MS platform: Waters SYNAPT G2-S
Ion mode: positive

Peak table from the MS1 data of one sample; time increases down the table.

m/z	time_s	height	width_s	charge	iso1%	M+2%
263.051	107	2.2e2	2	-	-	-
172.113	107	2.4e2	1	-	-	-
359.210	112	3.7e2	1	-	-	-
359.209	118	2.2e2	1	-	-	-
125.105	119	3.3e2	1	-	-	-
125.107	121	2.8e2	1	-	-	-
125.104	123	3.2e2	2	-	-	-
125.106	126	2.7e2	4	-	-	-
359.210	126	2.6e2	1	-	-	-
125.105	133	3.3e2	5	-	-	-
359.209	134	2.7e2	2	-	-	-
359.210	141	2.5e2	5	-	-	-
263.048	145	2.1e2	2	-	-	-
189.052	148	2.3e2	1	-	-	-
359.209	150	2.1e2	1	-	-	-
125.105	152	3.2e2	2	-	-	-
171.146	157	2.6e2	1	-	-	-
359.210	160	2.5e2	1	-	-	-
263.048	164	2.1e2	2	-	-	-
359.212	168	2.5e2	3	-	-	-
125.105	171	3.6e2	3	-	-	-
69.033	182	2.5e2	1	-	-	-
359.211	182	2.7e2	2	-	-	-
125.105	186	4.4e2	1	-	-	-
124.038	188	2.1e2	1	-	-	-
125.106	189	3.0e2	3	-	-	-
359.209	196	2.3e2	1	-	-	-
340.875	202	2.5e2	5	-	-	-
274.904	202	2.3e2	3	-	-	-
268.993	204	3.6e2	4	-	-	-
165.086	214	2.1e2	2	-	-	-
403.183	214	2.0e2	3	-	-	-
221.073	214	3.4e2	6	-	-	-
337.156	214	2.5e2	3	-	-	-
220.072	214	2.2e2	2	-	-	-
286.101	214	2.7e2	6	-	-	-
337.153	214	2.7e2	2	-	-	-
138.070	215	3.3e2	4	-	-	-
287.102	215	4.2e2	5	-	-	-
163.088	215	2.9e2	2	-	-	-
